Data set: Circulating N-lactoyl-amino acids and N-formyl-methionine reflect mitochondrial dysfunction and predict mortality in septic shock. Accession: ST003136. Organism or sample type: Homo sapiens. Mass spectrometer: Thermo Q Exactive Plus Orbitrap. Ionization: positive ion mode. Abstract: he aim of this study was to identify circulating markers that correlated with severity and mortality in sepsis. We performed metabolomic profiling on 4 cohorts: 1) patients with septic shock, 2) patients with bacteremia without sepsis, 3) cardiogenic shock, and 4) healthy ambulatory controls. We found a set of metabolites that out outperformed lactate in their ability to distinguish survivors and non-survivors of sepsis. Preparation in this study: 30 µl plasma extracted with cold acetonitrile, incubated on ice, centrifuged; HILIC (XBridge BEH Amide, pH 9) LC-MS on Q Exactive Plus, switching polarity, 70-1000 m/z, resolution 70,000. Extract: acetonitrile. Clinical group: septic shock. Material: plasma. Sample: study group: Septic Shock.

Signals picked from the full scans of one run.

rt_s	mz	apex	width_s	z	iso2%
258	588.369	8.4e4	9	-	-
258	97.076	8.1e4	16	-	-
258	170.081	7.8e4	10	-	-
260	629.496	1.5e6	5	2	-
260	576.106	8.4e5	5	-	-
260	245.077	7.0e5	6	1	-
260	794.918	6.5e5	7	-	-
260	384.223	5.1e5	5	-	-
260	267.059	4.0e5	7	-	-
260	200.092	2.4e5	4	-	-
260	209.056	2.2e5	7	-	-
260	246.091	2.2e5	13	-	-
260	582.126	1.6e5	6	-	-
260	352.053	9.2e4	5	-	-
260	637.903	8.8e4	11	-	-
260	286.115	8.8e4	10	-	-
260	588.167	7.8e4	8	-	-
261	275.110	1.5e6	6	-	-
261	128.071	1.4e6	6	-	-
261	242.068	1.2e6	7	2	-
261	396.043	1.1e6	6	1	-
261	364.098	3.1e5	5	-	-
261	288.159	2.9e5	14	-	-
261	324.058	2.0e5	6	-	-
261	263.139	2.0e5	6	-	-
261	89.071	1.3e5	11	-	-
261	368.048	1.2e5	5	-	-
261	551.210	1.2e5	7	-	-
261	614.584	1.0e5	8	-	-
261	610.382	7.8e4	6	-	-
262	503.114	1.3e6	11	1	8
262	276.181	9.5e5	6	1	-
262	314.123	8.8e5	5	-	-
262	289.060	6.9e5	5	-	-
262	448.113	5.5e5	12	1	-
262	155.043	4.0e5	9	-	-
262	302.196	3.3e5	7	-	-
262	606.349	2.5e5	6	-	-
262	546.254	2.2e5	6	-	-
262	258.074	2.0e5	4	-	-
262	233.113	1.9e5	5	-	-
262	400.269	1.9e5	9	-	-
262	519.088	1.8e5	11	-	-
262	116.034	1.7e5	7	-	-
262	111.053	1.4e5	9	-	-
262	618.385	1.4e5	9	1	-
262	559.353	1.3e5	15	-	-
262	551.848	1.1e5	6	-	-
262	445.218	1.0e5	6	-	-
262	593.711	9.4e4	4	-	-
262	115.050	8.6e4	14	-	-
262	103.039	7.2e4	5	-	-
263	159.149	1.1e6	9	1	-
263	247.106	6.8e5	6	-	-
263	226.128	6.4e5	4	-	-
263	512.343	4.4e5	6	-	-
263	163.096	3.6e5	4	-	-
263	632.400	3.3e5	7	1	-
263	948.951	1.6e5	5	-	-
263	615.373	1.5e5	6	-	-
263	171.017	1.4e5	9	-	-
263	573.860	1.2e5	8	-	-
263	385.310	1.1e5	5	-	-
263	203.116	1.1e5	9	-	-
263	230.150	1.1e5	7	-	-
263	616.372	1.1e5	5	-	-
263	87.044	9.8e4	8	-	-
263	322.176	8.7e4	7	-	-
263	603.381	8.3e4	18	-	-
264	182.079	1.4e6	5	-	-
264	301.096	1.2e6	6	1	-
264	277.097	9.1e5	6	-	-
264	142.086	6.1e5	7	-	-
264	340.197	4.0e5	5	-	-
264	279.134	2.6e5	6	-	-
264	543.280	2.1e5	8	-	-
264	513.191	1.8e5	5	-	-
264	327.112	1.2e5	6	-	-
264	581.199	1.0e5	8	-	-
264	919.885	1.0e5	7	-	-
264	164.071	9.7e4	8	-	-
264	274.165	7.7e4	11	-	-
265	284.064	9.0e5	7	-	-
265	101.079	8.0e5	6	-	-
265	152.071	2.8e5	7	-	-
265	307.122	1.9e5	9	-	-
265	348.238	1.2e5	5	-	-
265	277.089	1.2e5	5	-	-
265	769.366	1.2e5	6	-	-
265	240.084	1.1e5	11	-	-
265	237.087	9.7e4	8	-	-
265	253.109	9.5e4	18	-	-
265	566.690	9.3e4	11	-	-
265	746.469	8.3e4	5	-	-
265	549.519	8.1e4	9	-	-
267	337.176	5.4e5	9	-	-
267	221.092	5.2e5	8	-	-
267	194.118	3.5e5	53	-	-
267	176.066	3.2e5	7	-	-
267	237.019	2.0e5	5	-	-
267	275.124	1.9e5	6	-	-
267	197.078	1.9e5	5	-	-
267	87.094	1.9e5	7	-	-
267	176.092	1.9e5	6	-	-
267	319.165	1.4e5	6	-	-
267	115.075	1.1e5	7	-	-
267	906.941	1.0e5	5	-	-
267	127.050	1.0e5	5	-	-
267	610.716	9.2e4	7	-	-
267	134.118	9.1e4	13	-	-
267	421.200	7.2e4	6	-	-
268	72.081	1.2e6	8	1	-
268	84.081	6.1e5	7	-	-
268	260.070	5.1e5	5	-	-
268	815.817	3.7e5	13	1	-
268	156.065	3.2e5	5	-	-
268	98.060	2.7e5	5	-	-
268	475.247	2.3e5	5	-	-
268	180.063	2.0e5	6	-	-
268	507.147	1.7e5	5	-	-
268	203.081	1.4e5	7	-	-
268	392.095	1.0e5	6	-	-
268	297.106	9.6e4	5	-	-
268	148.097	8.7e4	5	-	-
268	215.103	8.5e4	5	-	-
268	96.044	7.8e4	15	-	-
268	217.068	7.4e4	5	-	-
268	99.067	7.2e4	12	-	-
269	129.102	1.6e6	6	-	-
269	128.071	1.2e6	7	1	-
269	86.060	1.0e6	5	-	-
269	194.079	8.6e5	6	-	-
269	157.072	8.3e5	5	-	-
269	222.097	7.8e5	9	1	-
269	470.095	7.1e5	7	1	-
269	295.086	4.8e5	6	-	-
269	370.086	4.1e5	6	-	-
269	353.192	3.8e5	6	-	-
269	138.055	3.4e5	12	-	-
269	208.094	3.2e5	5	-	-
269	242.113	2.7e5	5	-	-
269	192.123	2.2e5	5	-	-
269	162.113	2.2e5	7	-	-
269	258.054	2.1e5	6	-	-
269	126.055	1.7e5	12	-	-
269	179.054	1.6e5	5	-	-
269	317.091	1.6e5	6	-	-
269	196.058	1.6e5	5	-	-
269	359.124	1.4e5	12	-	-
269	430.162	1.4e5	13	-	-
269	165.014	1.3e5	18	-	-
269	857.801	1.1e5	8	-	-
269	347.095	1.0e5	6	-	-
269	257.186	9.8e4	5	-	-
269	275.081	8.5e4	6	-	-
269	386.060	8.5e4	5	-	-
269	73.076	7.5e4	13	-	-
269	141.066	7.5e4	6	-	-
270	204.087	1.4e6	7	1	-
270	162.076	7.4e5	6	-	-
270	175.058	6.9e5	6	-	-
270	155.010	6.9e5	5	-	-
270	199.058	6.5e5	5	-	-
270	74.071	3.9e5	6	-	-
270	176.992	2.6e5	6	-	-
270	592.369	2.1e5	5	-	-
270	199.001	1.9e5	53	-	-
270	486.069	1.6e5	6	-	-
270	951.913	1.5e5	6	-	-
270	392.067	1.4e5	8	-	-
270	465.169	1.3e5	7	-	-
270	159.065	1.2e5	4	-	-
270	120.066	1.2e5	6	-	-
270	489.180	9.2e4	7	-	-
270	585.271	7.8e4	6	-	-
270	321.079	7.4e4	6	-	-
271	184.058	9.0e5	5	-	-
271	260.053	7.9e5	9	1	11
271	121.040	7.8e5	6	-	-
271	187.058	6.5e5	6	-	-
271	277.176	3.1e5	5	-	-
271	140.047	2.4e5	6	-	-
271	104.093	2.3e5	11	-	-
271	190.107	1.9e5	7	-	-
271	206.040	1.6e5	5	-	-
271	95.061	1.3e5	6	-	-
271	182.103	1.2e5	6	-	-
271	389.153	1.0e5	5	-	-
271	552.264	9.0e4	6	-	-
271	80.948	8.6e4	5	-	-
271	97.040	8.2e4	14	-	-
271	190.045	8.1e4	6	-	-
273	132.066	6.2e5	6	-	-
273	158.118	2.5e5	7	-	-
273	154.047	2.5e5	6	-	-
273	184.037	2.4e5	6	-	-
273	530.282	2.4e5	7	-	-
273	295.132	2.1e5	5	-	-
273	215.064	1.9e5	5	-	-
273	167.082	1.9e5	6	-	-
273	306.002	1.9e5	6	-	-
273	371.148	1.5e5	7	-	-
273	253.079	1.4e5	5	-	-
273	937.334	1.2e5	8	-	-
274	102.055	1.1e6	7	-	-
274	194.022	6.9e5	5	-	-
274	175.071	6.1e5	7	-	-
274	151.058	4.9e5	6	-	-
274	148.043	4.8e5	7	-	-
274	87.026	4.6e5	7	-	-
274	178.009	3.9e5	4	-	-
274	162.014	3.8e5	5	-	-
274	144.066	3.4e5	11	-	-
274	102.038	2.5e5	8	-	-
274	261.217	2.4e5	5	-	-
274	104.688	2.2e5	12	-	-
274	151.055	2.0e5	7	-	-
274	85.028	1.9e5	7	-	-
274	207.207	1.7e5	6	-	-
274	134.031	1.5e5	5	-	-
274	408.099	1.5e5	6	-	-
274	283.140	1.4e5	7	-	-
274	200.128	1.3e5	6	-	-
274	166.053	1.2e5	6	-	-
274	324.257	9.2e4	5	-	-
275	105.104	1.3e6	17	-	-
275	224.113	1.2e6	5	-	-
275	262.069	4.2e5	4	-	-
275	148.114	3.8e5	11	-	-
275	103.530	2.4e5	14	-	-
275	433.071	2.1e5	5	-	-
275	284.020	1.2e5	7	-	-
275	691.035	1.0e5	13	-	-
275	147.117	9.7e4	8	-	-
275	206.102	9.0e4	6	-	-
276	262.038	7.5e5	9	1	-
276	520.218	4.4e5	5	-	-
276	159.149	3.4e5	4	-	-
276	601.049	1.4e5	8	-	-
276	627.168	1.1e5	11	-	-
277	418.025	7.6e5	8	1	-
277	396.043	6.5e5	5	-	-
277	519.088	5.8e5	5	-	-
277	104.119	4.6e5	11	-	-
277	390.009	3.9e5	5	-	-
277	440.007	3.6e5	10	-	-
277	126.012	2.5e5	4	-	-
277	433.999	2.0e5	7	-	-
277	125.004	1.8e5	8	-	-
277	935.318	1.4e5	9	1	-
277	324.058	1.2e5	10	-	-
277	511.101	9.3e4	7	-	-
277	623.229	7.8e4	17	-	-
278	743.177	4.4e5	5	2	-
278	503.615	4.0e5	7	-	-
278	491.114	2.8e5	5	-	-
278	338.236	2.6e5	5	-	-
278	111.044	2.4e5	5	-	-
278	258.024	1.5e5	6	-	-
278	227.005	1.2e5	7	-	-
280	273.121	1.0e6	5	1	-
280	328.139	8.9e5	7	1	-
280	261.181	3.7e5	5	-	-
280	236.162	3.6e5	5	-	-
280	352.244	3.3e5	5	-	-
280	334.159	2.9e5	7	-	-
280	222.183	2.7e5	7	-	-
280	292.150	2.6e5	6	-	-
280	564.359	1.3e5	13	-	-
280	920.132	8.7e4	5	-	-
281	156.042	1.5e6	6	-	-
281	502.192	8.4e5	8	1	-
281	562.322	4.4e5	6	1	-
281	247.201	3.1e5	6	-	-
281	561.073	2.3e5	10	-	-
281	317.207	1.9e5	5	-	-
281	567.278	1.9e5	7	-	-
281	563.070	1.8e5	8	-	-
281	294.213	1.7e5	7	-	-
281	562.074	1.5e5	8	-	-
281	258.144	1.5e5	5	-	-
281	578.869	1.2e5	12	3	-
281	549.351	1.1e5	11	-	-
281	135.081	8.5e4	22	-	-
282	118.101	5.4e5	7	-	-
282	118.071	5.4e5	6	-	-
282	118.093	5.2e5	9	-	-
282	350.121	4.6e5	9	-	-
282	129.102	4.1e5	7	-	-
282	117.390	2.7e5	10	-	-
282	118.789	2.5e5	7	-	-
282	507.147	2.3e5	14	1	-
282	128.953	1.9e5	5	-	-
282	229.191	1.8e5	7	-	-
282	356.141	1.6e5	17	-	-
282	189.069	1.5e5	7	-	-
282	608.220	1.1e5	8	-	-
282	104.183	9.7e4	12	-	-
282	201.044	8.4e4	14	-	-
282	605.624	8.3e4	5	-	-
283	88.076	3.9e5	33	-	-
283	178.086	3.5e5	7	-	-
283	202.155	1.6e5	6	-	-
283	586.206	1.0e5	12	-	-
284	98.097	1.1e6	6	-	-
284	244.079	7.6e5	15	1	-
284	104.072	5.8e5	6	-	-
284	177.135	4.9e5	8	-	-
284	708.135	3.0e5	6	-	-
284	326.087	1.9e5	9	-	-
284	222.087	1.4e5	6	-	-
284	309.030	1.2e5	9	-	-
284	615.723	1.1e5	21	-	-
286	293.057	7.7e5	8	1	-
286	226.045	6.3e5	6	-	-
286	427.024	3.7e5	7	-	-
286	271.075	3.7e5	9	-	-
286	258.109	3.4e5	5	-	-
286	375.140	3.4e5	6	-	-
286	172.083	3.2e5	7	-	-
286	126.066	2.8e5	5	-	-
286	958.935	2.2e5	6	1	-
286	103.531	2.1e5	5	-	-
286	408.099	2.0e5	8	-	-
286	402.077	1.9e5	5	-	-
286	440.285	1.8e5	5	-	-
286	386.117	1.7e5	11	-	-
286	223.019	1.0e5	8	-	-
286	240.098	7.7e4	8	-	-
287	204.063	1.1e6	5	-	-
287	95.049	1.1e6	6	-	-
287	380.095	1.0e6	5	-	-
287	121.065	4.9e5	6	-	-
287	228.010	4.6e5	8	-	-
287	539.187	4.4e5	5	-	-
287	183.079	4.0e5	6	-	-
287	307.026	3.6e5	7	-	-
287	351.062	3.5e5	6	-	-
287	433.031	3.2e5	6	-	-
287	799.109	2.7e5	5	-	-
287	507.162	2.7e5	6	1	-
287	107.049	2.6e5	7	-	-
287	396.069	2.3e5	6	-	-
287	137.060	1.6e5	7	-	-
287	299.067	1.5e5	5	-	-
287	243.984	1.5e5	6	-	-
287	164.071	1.5e5	6	-	-
287	438.235	1.1e5	5	-	-
287	220.037	1.0e5	5	-	-
287	329.080	8.0e4	6	-	-
287	166.062	7.9e4	7	-	-
287	140.017	7.6e4	6	-	-
288	348.069	1.3e6	7	1	-
288	391.102	1.1e6	6	-	-
288	128.071	8.9e5	7	-	-
288	118.065	5.9e5	6	-	-
288	111.044	4.4e5	7	-	-
288	286.128	4.2e5	6	-	-
288	132.044	3.3e5	9	-	-
288	390.105	3.1e5	6	-	-
288	407.075	2.9e5	6	-	-
288	201.160	2.6e5	7	-	-
288	370.051	2.4e5	7	-	-
288	565.261	2.0e5	6	-	-
288	103.054	1.8e5	8	-	-
288	134.060	1.6e5	8	-	-
288	116.107	1.4e5	18	-	-
288	90.091	1.3e5	40	-	-
288	550.194	1.3e5	5	-	-
288	724.352	1.3e5	5	-	-
288	109.065	1.3e5	5	-	-
288	364.043	1.3e5	6	-	-
288	190.026	1.2e5	5	-	-
288	261.065	1.2e5	6	-	-
288	197.078	1.2e5	5	-	-
288	306.129	1.1e5	7	-	-
288	343.114	9.5e4	8	-	-
288	153.066	8.8e4	12	-	-
288	170.056	8.7e4	6	-	-
289	219.098	7.7e5	5	-	-
289	268.090	5.4e5	5	-	-
289	104.142	3.5e5	5	-	-
289	257.053	3.3e5	5	-	-
289	347.095	3.1e5	6	-	-
289	311.081	2.9e5	6	-	-
289	486.187	2.8e5	6	-	-
289	481.189	2.5e5	12	-	-
289	408.074	1.9e5	7	-	-
289	435.253	1.9e5	6	-	-
289	331.227	1.9e5	6	-	-
289	181.998	1.2e5	6	-	-
289	279.134	1.1e5	11	-	-
289	381.187	1.0e5	6	-	-
289	216.027	9.4e4	7	-	-
289	133.097	8.2e4	5	-	-
289	344.158	8.1e4	6	-	-
289	207.059	7.7e4	13	-	-
289	279.158	7.3e4	15	-	-
290	122.081	1.1e6	9	-	-
290	372.066	9.8e5	6	1	-
